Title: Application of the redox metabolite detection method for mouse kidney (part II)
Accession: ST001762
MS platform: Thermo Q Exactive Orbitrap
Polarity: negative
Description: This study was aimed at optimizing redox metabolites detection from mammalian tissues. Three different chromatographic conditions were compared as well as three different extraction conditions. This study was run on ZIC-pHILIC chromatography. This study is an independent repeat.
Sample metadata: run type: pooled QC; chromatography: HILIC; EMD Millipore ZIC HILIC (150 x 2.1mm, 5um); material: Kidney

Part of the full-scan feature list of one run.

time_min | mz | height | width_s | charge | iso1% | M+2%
2.16 | 437.268 | 1.1e6 | 17 | - | - | -
2.26 | 346.051 | 1.0e6 | 9 | 1 | 17 | 5
2.31 | 153.019 | 1.6e6 | 9 | 1 | 7 | -
2.31 | 129.092 | 1.5e6 | 6 | 1 | 8 | -
2.31 | 186.114 | 1.1e6 | 9 | 1 | 10 | -
2.33 | 120.999 | 1.8e6 | 4 | - | - | -
2.38 | 257.176 | 1.1e6 | 6 | 1 | 12 | -
2.38 | 216.124 | 1.7e6 | 7 | 1 | 10 | -
2.41 | 94.981 | 8.8e6 | 34 | - | - | -
2.43 | 172.098 | 1.6e7 | 6 | 1 | 8 | -
2.43 | 155.986 | 1.1e7 | 7 | 1 | 5 | 30
2.43 | 199.976 | 3.4e6 | 7 | 1 | 7 | 35
2.43 | 115.076 | 3.2e6 | 4 | - | - | -
2.43 | 125.988 | 2.7e6 | 7 | - | - | -
2.43 | 192.013 | 2.1e6 | 7 | 1 | 9 | -
2.43 | 236.002 | 1.3e6 | 6 | 1 | 10 | -
2.43 | 279.992 | 1.1e6 | 6 | 1 | 13 | -
2.45 | 428.112 | 3.7e6 | 4 | 1 | 20 | 28
2.46 | 414.097 | 2.0e7 | 6 | 1 | 18 | 31
2.46 | 204.067 | 5.7e6 | 6 | 1 | 11 | -
2.46 | 254.698 | 5.1e6 | 6 | 3 | 31 | -
2.46 | 309.101 | 3.2e6 | 6 | 1 | 13 | 4
2.46 | 170.082 | 2.1e6 | 7 | - | - | -
2.46 | 237.052 | 1.7e6 | 4 | 1 | 9 | -
2.46 | 344.036 | 1.5e6 | 6 | 1 | 6 | -
2.46 | 171.103 | 1.2e6 | 7 | 1 | 15 | 106
2.48 | 135.056 | 2.4e7 | 6 | 1 | 7 | -
2.48 | 165.067 | 1.6e6 | 6 | - | - | -
2.48 | 121.041 | 1.0e6 | 7 | - | - | -
2.53 | 172.991 | 3.7e6 | 10 | 1 | 7 | 5
2.60 | 381.981 | 2.4e6 | 14 | 1 | 15 | 8
2.60 | 222.026 | 1.8e6 | 18 | 1 | 8 | -
2.68 | 185.009 | 1.8e6 | 13 | 1 | 8 | -
2.73 | 192.067 | 1.8e6 | 19 | 1 | 11 | -
2.75 | 120.999 | 7.3e6 | 26 | - | - | -
2.77 | 158.082 | 2.1e6 | 21 | 1 | 9 | -
2.77 | 91.022 | 1.1e6 | 19 | - | - | -
2.80 | 170.001 | 1.6e6 | 15 | - | - | -
2.85 | 246.992 | 1.2e6 | 10 | - | - | -
2.87 | 188.986 | 2.1e6 | 12 | 1 | 8 | 5
2.90 | 428.112 | 1.1e6 | 22 | 1 | 22 | 37
2.92 | 120.999 | 7.9e6 | 13 | - | - | -
2.92 | 297.098 | 1.3e6 | 19 | 1 | 14 | -
2.92 | 147.020 | 1.2e6 | 75 | - | - | -
3.00 | 178.051 | 5.7e6 | 19 | 1 | 9 | -
3.02 | 157.014 | 1.3e7 | 15 | 1 | 7 | -
3.04 | 121.029 | 2.0e6 | 18 | - | - | -
3.04 | 144.030 | 1.5e6 | 19 | 1 | 7 | -
3.07 | 94.981 | 8.7e6 | 37 | - | - | -
3.07 | 381.970 | 2.0e6 | 17 | 1 | 19 | 9
3.07 | 117.056 | 1.5e6 | 7 | - | - | -
3.07 | 100.986 | 1.1e6 | 132 | - | - | -
3.09 | 178.992 | 3.7e7 | 75 | 1 | 8 | 4
3.09 | 148.994 | 2.6e7 | 76 | 1 | 8 | 5
3.09 | 193.008 | 5.1e6 | 73 | 1 | 9 | 5
3.12 | 222.982 | 8.0e6 | 56 | - | - | -
3.12 | 319.140 | 1.2e6 | 19 | 1 | 15 | 3
3.17 | 94.981 | 8.2e6 | 9 | - | - | -
3.19 | 117.056 | 2.3e6 | 12 | - | - | -
3.19 | 215.020 | 1.4e6 | 16 | - | - | -
3.19 | 125.036 | 1.1e6 | 12 | - | - | -
3.22 | 121.041 | 6.7e6 | 13 | 1 | 7 | -
3.24 | 458.909 | 1.9e6 | 22 | 1 | 15 | -
3.26 | 365.975 | 7.3e6 | 17 | 1 | 16 | 9
3.27 | 187.025 | 3.6e6 | 16 | - | - | -
3.27 | 146.028 | 1.1e6 | 12 | - | - | -
3.29 | 446.971 | 5.3e6 | 39 | 1 | 19 | 8
3.29 | 410.960 | 4.3e6 | 16 | 1 | 15 | 7
3.29 | 274.984 | 1.8e6 | 18 | - | - | -
3.29 | 404.193 | 1.3e6 | 22 | - | - | -
3.29 | 319.970 | 1.2e6 | 14 | 1 | 19 | -
3.31 | 144.067 | 4.3e6 | 16 | 1 | 8 | -
3.31 | 134.047 | 1.2e6 | 9 | - | - | -
3.31 | 129.019 | 1.0e6 | 39 | - | - | -
3.36 | 170.010 | 1.9e6 | 19 | - | - | -
3.41 | 426.937 | 8.5e7 | 17 | - | - | -
3.41 | 428.932 | 1.0e7 | 17 | 1 | 17 | 3
3.41 | 94.981 | 8.8e6 | 10 | - | - | -
3.41 | 338.958 | 1.1e6 | 12 | 1 | 12 | -
3.45 | 427.940 | 1.3e7 | 17 | - | - | -
3.45 | 292.964 | 1.3e6 | 15 | 1 | 17 | -
3.46 | 184.961 | 3.0e7 | 20 | 1 | 6 | 9
3.46 | 126.968 | 3.0e6 | 20 | 1 | 5 | -
3.48 | 228.951 | 8.3e6 | 24 | 1 | 8 | -
3.48 | 154.963 | 8.1e6 | 22 | 1 | 7 | -
3.51 | 110.991 | 5.9e6 | 12 | - | - | -
3.51 | 139.989 | 1.7e6 | 6 | - | - | -
3.51 | 822.913 | 1.5e6 | 7 | - | - | -
3.61 | 185.009 | 1.4e7 | 20 | - | - | -
3.63 | 258.007 | 1.1e6 | 5 | - | - | -
3.63 | 201.992 | 1.0e6 | 6 | - | - | -
3.65 | 138.986 | 1.7e8 | 9 | - | - | -
3.65 | 186.013 | 1.4e6 | 10 | - | - | -
3.65 | 153.988 | 1.4e6 | 6 | - | - | -
3.65 | 395.015 | 1.1e6 | 6 | - | - | -
3.70 | 258.004 | 2.0e6 | 6 | - | - | -
3.70 | 395.008 | 1.4e6 | 6 | - | - | -
3.73 | 138.986 | 2.5e8 | 4 | - | - | -
3.73 | 394.931 | 2.4e6 | 9 | - | - | -
3.73 | 276.988 | 1.3e6 | 10 | - | - | -
3.73 | 258.019 | 1.2e6 | 4 | - | - | -
3.75 | 260.993 | 1.8e6 | 10 | - | - | -
3.75 | 394.987 | 6.2e6 | 11 | - | - | -
3.75 | 395.000 | 3.8e6 | 10 | - | - | -
3.75 | 106.996 | 1.9e6 | 6 | - | - | -
3.75 | 261.990 | 1.5e6 | 5 | - | - | -
3.75 | 231.995 | 1.3e6 | 4 | - | - | -
3.75 | 309.985 | 1.2e6 | 7 | - | - | -
3.77 | 394.944 | 8.8e6 | 25 | - | - | -
3.77 | 134.007 | 2.1e6 | 9 | - | - | -
3.77 | 201.021 | 2.0e6 | 16 | - | - | -
3.77 | 233.986 | 1.4e6 | 14 | - | - | -
3.77 | 305.979 | 1.4e6 | 7 | - | - | -
3.80 | 217.987 | 3.5e6 | 28 | - | - | -
3.80 | 229.959 | 3.1e6 | 11 | - | - | -
3.82 | 790.942 | 9.0e7 | 29 | 1 | 38 | -
3.82 | 231.990 | 2.3e7 | 26 | - | - | -
3.82 | 258.000 | 8.8e6 | 23 | - | - | -
3.82 | 793.941 | 5.8e6 | 29 | - | - | -
3.82 | 305.970 | 3.4e6 | 25 | - | - | -
3.82 | 257.959 | 3.4e6 | 3 | - | - | -
3.82 | 394.930 | 3.0e6 | 7 | - | - | -
3.82 | 245.982 | 2.2e6 | 6 | - | - | -
3.82 | 395.015 | 2.2e6 | 6 | - | - | -
3.84 | 307.989 | 8.5e6 | 32 | - | - | -
3.85 | 197.987 | 1.1e8 | 29 | 1 | 8 | 5
3.85 | 122.991 | 6.0e7 | 30 | - | - | -
3.85 | 350.975 | 3.7e7 | 24 | 1 | 16 | 8
3.85 | 231.982 | 2.5e7 | 26 | 1 | 15 | -
3.85 | 416.947 | 3.4e6 | 38 | - | - | -
3.85 | 139.985 | 3.2e6 | 23 | - | - | -
3.85 | 87.885 | 3.1e6 | 29 | - | - | -
3.85 | 256.974 | 2.8e6 | 7 | - | - | -
3.85 | 129.019 | 2.5e6 | 12 | - | - | -
3.85 | 286.971 | 2.4e6 | 4 | - | - | -
3.85 | 184.023 | 1.7e6 | 6 | - | - | -
3.85 | 228.996 | 1.2e6 | 4 | - | - | -
3.87 | 257.982 | 2.6e9 | 29 | - | - | -
3.87 | 259.977 | 2.4e8 | 28 | - | - | -
3.87 | 259.984 | 2.1e8 | 28 | - | - | -
3.87 | 303.975 | 3.9e7 | 28 | - | - | -
3.87 | 261.518 | 1.6e6 | 30 | - | - | -
3.87 | 169.992 | 1.0e8 | 29 | 1 | 7 | 6
3.87 | 273.976 | 5.2e7 | 26 | 1 | 14 | 10
3.87 | 261.980 | 2.1e7 | 25 | 1 | 12 | -
3.87 | 227.005 | 1.7e7 | 26 | 1 | 12 | -
3.87 | 138.020 | 7.3e6 | 28 | - | - | -
3.87 | 308.981 | 6.1e6 | 31 | - | - | -
3.87 | 159.985 | 5.7e6 | 26 | - | - | -
3.87 | 216.979 | 5.5e6 | 23 | - | - | -
3.87 | 225.997 | 3.7e6 | 13 | - | - | -
3.87 | 201.002 | 3.0e6 | 19 | - | - | -
3.87 | 174.002 | 3.0e6 | 14 | - | - | -
3.87 | 228.978 | 3.0e6 | 9 | - | - | -
3.87 | 226.008 | 1.9e6 | 15 | - | - | -
3.89 | 229.987 | 2.6e8 | 29 | 1 | 14 | -
3.89 | 153.997 | 4.2e7 | 35 | 1 | 8 | -
3.89 | 110.991 | 3.0e7 | 20 | - | - | -
3.89 | 792.940 | 2.1e7 | 29 | - | - | -
3.89 | 242.982 | 1.4e7 | 23 | - | - | -
3.89 | 199.010 | 1.3e7 | 26 | - | - | -
3.89 | 230.981 | 7.5e6 | 19 | - | - | -
3.89 | 203.995 | 6.1e6 | 26 | - | - | -
3.89 | 276.982 | 6.1e6 | 26 | - | - | -
3.89 | 204.979 | 5.5e6 | 29 | - | - | -
3.89 | 277.975 | 5.0e6 | 26 | - | - | -
3.89 | 151.981 | 4.4e6 | 16 | - | - | -
3.89 | 398.956 | 4.3e6 | 23 | - | - | -
3.89 | 258.004 | 3.7e6 | 10 | - | - | -
3.89 | 233.981 | 3.4e6 | 25 | - | - | -
3.89 | 98.743 | 3.0e6 | 33 | - | - | -
3.89 | 205.974 | 1.8e6 | 10 | - | - | -
3.89 | 241.974 | 1.7e6 | 9 | - | - | -
3.89 | 305.978 | 1.1e6 | 4 | - | - | -
3.92 | 138.986 | 3.6e8 | 22 | 1 | 6 | 5
3.92 | 152.989 | 2.2e8 | 30 | 1 | 8 | -
3.92 | 200.018 | 2.1e7 | 28 | - | - | -
3.92 | 257.996 | 1.9e7 | 28 | - | - | -
3.92 | 172.023 | 8.2e6 | 30 | - | - | -
3.92 | 261.973 | 6.5e6 | 24 | 1 | 25 | -
3.92 | 123.994 | 4.6e6 | 28 | - | - | -
3.92 | 162.002 | 3.1e6 | 25 | - | - | -
3.92 | 175.010 | 2.6e6 | 30 | - | - | -
3.94 | 394.965 | 1.8e9 | 33 | 1 | 16 | 8
3.94 | 258.985 | 3.7e8 | 28 | - | - | -
3.94 | 306.985 | 7.0e7 | 33 | - | - | -
3.94 | 260.988 | 2.4e7 | 26 | - | - | -
3.94 | 257.967 | 1.7e7 | 25 | - | - | -
3.94 | 232.974 | 1.4e7 | 26 | - | - | -
3.94 | 257.970 | 1.3e7 | 23 | - | - | -
3.94 | 107.991 | 1.2e7 | 28 | - | - | -
3.94 | 228.013 | 1.2e7 | 25 | - | - | -
3.94 | 244.973 | 5.9e6 | 17 | - | - | -
3.94 | 304.978 | 5.8e6 | 25 | - | - | -
3.94 | 398.967 | 3.3e6 | 16 | - | - | -
3.94 | 201.992 | 3.0e6 | 20 | - | - | -
3.94 | 812.923 | 2.4e6 | 35 | - | - | -
3.94 | 155.993 | 2.2e6 | 23 | - | - | -
3.94 | 87.883 | 2.0e6 | 32 | - | - | -
3.96 | 261.510 | 1.4e6 | 26 | - | - | -
3.97 | 196.979 | 9.4e7 | 28 | - | - | -
3.97 | 275.979 | 5.6e7 | 28 | - | - | -
3.97 | 260.980 | 3.3e7 | 27 | - | - | -
3.97 | 154.985 | 1.1e7 | 28 | - | - | -
3.97 | 213.992 | 9.7e6 | 30 | - | - | -
3.97 | 215.995 | 5.3e6 | 26 | - | - | -
3.97 | 321.985 | 2.8e6 | 6 | - | - | -
3.97 | 140.990 | 2.0e6 | 12 | - | - | -
3.97 | 212.018 | 1.9e6 | 7 | - | - | -
3.97 | 234.969 | 1.7e6 | 9 | - | - | -
3.99 | 197.481 | 9.8e6 | 32 | - | - | -
3.99 | 124.994 | 8.4e6 | 28 | - | - | -
3.99 | 197.977 | 6.9e6 | 30 | - | - | -
3.99 | 205.987 | 6.7e6 | 29 | - | - | -
3.99 | 171.015 | 3.6e6 | 25 | - | - | -
3.99 | 124.987 | 3.5e6 | 26 | - | - | -
3.99 | 201.021 | 3.3e6 | 12 | - | - | -
3.99 | 214.987 | 2.5e6 | 9 | - | - | -
3.99 | 193.008 | 1.8e6 | 6 | - | - | -
3.99 | 200.013 | 1.8e6 | 25 | - | - | -
3.99 | 78.906 | 1.0e6 | 14 | - | - | -
4.02 | 397.964 | 2.2e7 | 32 | - | - | -
4.02 | 135.986 | 4.5e6 | 23 | - | - | -
4.02 | 232.993 | 3.1e6 | 23 | - | - | -
4.02 | 177.979 | 2.9e6 | 28 | - | - | -
4.02 | 134.007 | 2.1e6 | 12 | - | - | -
4.02 | 184.023 | 2.1e6 | 7 | - | - | -
4.02 | 229.016 | 1.6e6 | 10 | - | - | -
4.02 | 308.990 | 1.5e6 | 17 | - | - | -
4.02 | 306.976 | 1.5e6 | 6 | - | - | -
4.02 | 229.998 | 1.4e6 | 3 | - | - | -
4.02 | 261.990 | 1.4e6 | 10 | - | - | -
4.02 | 257.935 | 1.0e6 | 7 | - | - | -
4.03 | 394.756 | 1.1e6 | 6 | - | - | -
4.04 | 110.991 | 2.4e7 | 6 | - | - | -
4.04 | 258.027 | 1.4e6 | 10 | - | - | -
4.06 | 111.020 | 7.8e6 | 17 | - | - | -
4.06 | 103.040 | 2.8e6 | 19 | - | - | -
4.06 | 394.931 | 2.2e6 | 12 | - | - | -
4.06 | 168.046 | 1.6e6 | 10 | - | - | -
4.06 | 94.996 | 1.4e6 | 6 | - | - | -
4.06 | 228.996 | 1.3e6 | 6 | - | - | -
4.08 | 257.959 | 3.0e6 | 3 | - | - | -
4.09 | 258.008 | 1.4e6 | 7 | - | - | -
4.09 | 432.921 | 1.3e6 | 4 | - | - | -
4.09 | 258.091 | 1.2e6 | 6 | - | - | -
4.09 | 184.961 | 1.2e6 | 6 | - | - | -
4.09 | 111.994 | 1.2e6 | 6 | - | - | -
4.09 | 262.977 | 1.1e6 | 5 | - | - | -
4.09 | 193.008 | 9.9e5 | 7 | - | - | -
4.11 | 794.938 | 1.4e6 | 7 | - | - | -
4.11 | 164.989 | 1.3e6 | 9 | - | - | -
4.11 | 174.002 | 1.2e6 | 9 | - | - | -
4.14 | 75.009 | 7.5e6 | 19 | - | - | -
4.14 | 395.008 | 1.5e6 | 3 | - | - | -
4.14 | 155.993 | 1.4e6 | 10 | - | - | -
4.16 | 103.004 | 4.1e6 | 14 | - | - | -
4.16 | 281.249 | 1.7e6 | 75 | - | - | -
4.21 | 189.034 | 5.1e6 | 20 | - | - | -
4.21 | 134.047 | 4.0e6 | 34 | - | - | -
4.21 | 208.029 | 1.3e6 | 16 | - | - | -
4.21 | 155.046 | 1.1e6 | 13 | - | - | -
4.23 | 132.013 | 3.5e6 | 16 | - | - | -
4.23 | 351.979 | 1.4e6 | 4 | - | - | -
4.26 | 143.108 | 1.0e6 | 515 | - | - | -
4.28 | 89.024 | 1.7e6 | 22 | - | - | -
4.31 | 218.103 | 6.3e6 | 20 | 1 | 10 | -
4.31 | 426.937 | 1.3e6 | 55 | - | - | -
4.31 | 584.978 | 1.2e6 | 17 | 1 | 38 | -
4.33 | 117.019 | 1.1e6 | 23 | - | - | -
4.45 | 129.019 | 2.4e6 | 18 | - | - | -
4.48 | 100.986 | 1.2e6 | 230 | - | - | -
4.50 | 181.992 | 2.1e6 | 40 | - | - | -
4.53 | 759.973 | 1.2e6 | 28 | - | - | -
4.60 | 129.019 | 3.2e6 | 9 | - | - | -
4.60 | 111.020 | 1.6e6 | 6 | - | - | -
4.60 | 245.015 | 1.1e6 | 26 | - | - | -
4.65 | 362.993 | 2.7e7 | 28 | 1 | 15 | -
4.65 | 228.013 | 1.6e7 | 26 | 1 | 12 | 4
4.65 | 272.002 | 1.2e7 | 25 | 1 | 12 | 6
4.65 | 758.971 | 3.4e6 | 29 | - | - | -
4.65 | 167.005 | 2.6e6 | 75 | - | - | -
4.65 | 276.017 | 1.6e6 | 28 | - | - | -
4.67 | 145.051 | 1.6e6 | 25 | - | - | -
4.70 | 275.013 | 1.2e7 | 28 | - | - | -
4.70 | 94.981 | 9.9e6 | 81 | - | - | -
4.70 | 198.015 | 3.4e6 | 26 | 1 | 13 | 6
4.72 | 103.040 | 2.9e6 | 7 | - | - | -
4.87 | 89.024 | 2.8e6 | 6 | - | - | -
4.94 | 164.072 | 8.7e6 | 22 | 1 | 10 | -
4.94 | 243.062 | 3.1e6 | 21 | 1 | 12 | -
4.94 | 265.044 | 1.7e6 | 22 | - | - | -
4.94 | 174.099 | 1.0e6 | 21 | - | - | -
4.97 | 111.020 | 3.0e7 | 21 | 1 | 5 | -
4.97 | 103.040 | 5.6e6 | 15 | - | - | -
4.97 | 335.017 | 1.8e6 | 87 | - | - | -
4.99 | 90.028 | 1.8e6 | 6 | - | - | -
4.99 | 306.058 | 1.5e6 | 21 | 1 | 11 | -
5.01 | 135.031 | 8.3e6 | 6 | - | - | -
5.09 | 89.024 | 1.7e8 | 10 | - | - | -
5.09 | 129.019 | 2.9e6 | 4 | - | - | -
5.16 | 129.019 | 3.3e6 | 4 | - | - | -
5.19 | 90.028 | 6.4e6 | 12 | - | - | -
5.21 | 89.021 | 1.4e6 | 9 | - | - | -
5.21 | 91.040 | 1.0e6 | 21 | - | - | -
5.23 | 293.052 | 1.1e6 | 17 | - | - | -
5.26 | 89.024 | 2.2e8 | 9 | - | - | -
5.26 | 199.038 | 2.2e6 | 31 | - | - | -
5.28 | 135.031 | 3.0e7 | 21 | 1 | 5 | -
5.31 | 157.013 | 2.5e6 | 22 | 1 | 8 | -
5.31 | 91.029 | 1.6e6 | 28 | - | - | -
5.33 | 89.025 | 2.2e8 | 7 | - | - | -
5.33 | 147.030 | 2.8e6 | 22 | - | - | -
5.38 | 90.028 | 7.8e6 | 19 | - | - | -
5.38 | 89.021 | 1.1e6 | 7 | - | - | -
5.41 | 187.042 | 2.5e7 | 12 | 1 | 6 | 1
5.41 | 186.046 | 6.7e6 | 12 | 1 | 7 | 23
5.41 | 129.019 | 3.7e6 | 10 | - | - | -
5.41 | 221.012 | 3.3e6 | 3 | - | - | -
5.41 | 200.020 | 3.0e6 | 31 | - | - | -
5.43 | 89.024 | 2.0e8 | 10 | - | - | -
5.51 | 194.046 | 1.2e6 | 34 | 1 | 11 | -
5.51 | 89.022 | 1.1e6 | 6 | - | - | -
5.58 | 89.024 | 1.1e8 | 6 | - | - | -
5.58 | 193.072 | 2.5e7 | 21 | 1 | 8 | -
5.60 | 130.087 | 1.3e7 | 22 | 1 | 6 | -
5.63 | 253.093 | 7.0e6 | 16 | 1 | 10 | 2
5.63 | 128.035 | 5.7e6 | 7 | - | - | -
5.65 | 89.024 | 4.2e7 | 6 | - | - | -
5.73 | 236.005 | 1.0e6 | 28 | - | - | -
5.75 | 254.015 | 4.4e6 | 22 | 1 | 6 | -
5.83 | 364.991 | 9.8e6 | 25 | - | - | -
5.83 | 274.000 | 1.6e6 | 34 | - | - | -
5.90 | 365.037 | 2.4e6 | 15 | 1 | 14 | -
5.90 | 365.995 | 1.4e6 | 25 | 1 | 10 | -
5.92 | 173.009 | 1.1e7 | 34 | 1 | 7 | 1
5.92 | 160.062 | 3.3e6 | 22 | 1 | 7 | -
5.92 | 119.035 | 2.5e6 | 6 | - | - | -
5.92 | 233.030 | 1.2e6 | 28 | 1 | 11 | -
5.95 | 89.024 | 5.2e6 | 31 | - | - | -
5.95 | 142.999 | 2.2e6 | 6 | - | - | -
5.97 | 128.035 | 4.3e7 | 10 | 1 | 6 | 1
5.97 | 396.117 | 1.0e6 | 7 | 1 | 18 | -
5.99 | 302.052 | 4.1e6 | 10 | 1 | 14 | 2
6.00 | 267.074 | 4.6e7 | 16 | 1 | 11 | 2
6.00 | 135.031 | 3.4e7 | 19 | 1 | 5 | -
6.00 | 320.063 | 8.7e6 | 9 | 1 | 10 | 3
6.00 | 535.154 | 2.0e6 | 13 | 1 | 25 | 5
6.00 | 289.056 | 1.2e6 | 25 | 1 | 16 | -
6.05 | 99.009 | 1.2e6 | 6 | - | - | -
6.05 | 384.153 | 1.1e6 | 13 | - | - | -
6.10 | 111.009 | 2.1e6 | 35 | - | - | -
6.10 | 394.057 | 1.4e6 | 31 | - | - | -
6.10 | 376.046 | 1.4e6 | 29 | - | - | -
6.10 | 85.030 | 1.2e6 | 44 | - | - | -
6.10 | 202.029 | 1.0e6 | 77 | - | - | -
6.12 | 116.072 | 5.0e6 | 19 | 1 | 5 | -
6.12 | 178.072 | 4.9e6 | 18 | 1 | 7 | -
6.12 | 165.032 | 1.6e6 | 16 | 1 | 5 | -
6.17 | 347.026 | 2.9e6 | 19 | 1 | 14 | 4
6.17 | 190.036 | 2.6e6 | 35 | - | - | -
6.17 | 112.988 | 1.5e6 | 31 | - | - | -
6.19 | 203.083 | 3.5e6 | 22 | 1 | 12 | -
6.19 | 147.030 | 2.9e6 | 53 | - | - | -
6.19 | 148.044 | 2.9e6 | 16 | - | - | -
6.19 | 144.030 | 1.4e6 | 16 | - | - | -
6.21 | 336.058 | 1.4e6 | 13 | 1 | 13 | 4
6.22 | 187.073 | 1.9e6 | 16 | 1 | 8 | -
6.29 | 187.025 | 1.6e7 | 16 | 1 | 7 | -
6.29 | 124.991 | 4.4e6 | 13 | 1 | 2 | 4
6.29 | 379.053 | 2.3e6 | 14 | 1 | 15 | 4
6.29 | 154.999 | 1.2e6 | 16 | 1 | 7 | -
6.29 | 317.019 | 1.0e6 | 13 | - | - | -
6.37 | 119.035 | 1.7e6 | 18 | 1 | 5 | -
6.39 | 337.045 | 2.0e6 | 17 | 1 | 12 | -
6.39 | 101.024 | 1.4e6 | 31 | 1 | 5 | -
6.39 | 172.025 | 1.2e6 | 18 | 1 | 8 | -
6.46 | 377.050 | 3.4e6 | 16 | 1 | 12 | -
6.51 | 75.009 | 1.2e6 | 7 | - | - | -
6.56 | 185.022 | 1.4e7 | 16 | 1 | 5 | -
6.61 | 94.981 | 8.2e6 | 19 | - | - | -
6.69 | 163.061 | 2.8e6 | 21 | - | - | -
6.69 | 75.009 | 2.1e6 | 12 | 1 | 3 | -
6.71 | 191.020 | 3.0e7 | 27 | 1 | 7 | 2
6.71 | 129.019 | 1.9e7 | 58 | 1 | 6 | -
6.71 | 394.966 | 6.7e6 | 3 | 1 | 15 | 9
6.71 | 383.047 | 2.5e6 | 43 | - | - | -
6.71 | 257.982 | 1.4e6 | 3 | 1 | 14 | 11
6.71 | 85.030 | 1.1e6 | 21 | - | - | -
6.76 | 243.062 | 1.1e6 | 21 | - | - | -
6.79 | 259.130 | 1.4e6 | 19 | - | - | -
6.84 | 151.026 | 2.0e7 | 21 | 1 | 6 | -
6.89 | 89.025 | 1.5e6 | 12 | - | - | -
6.94 | 94.981 | 8.2e6 | 16 | - | - | -
6.96 | 152.996 | 1.1e7 | 18 | - | - | -
6.99 | 345.023 | 1.9e6 | 15 | 1 | 10 | -
7.08 | 116.072 | 5.1e6 | 15 | 1 | 5 | -
7.08 | 153.997 | 5.0e6 | 9 | - | - | -
7.08 | 105.019 | 1.0e6 | 6 | - | - | -
7.18 | 282.085 | 1.9e6 | 21 | 1 | 12 | 1
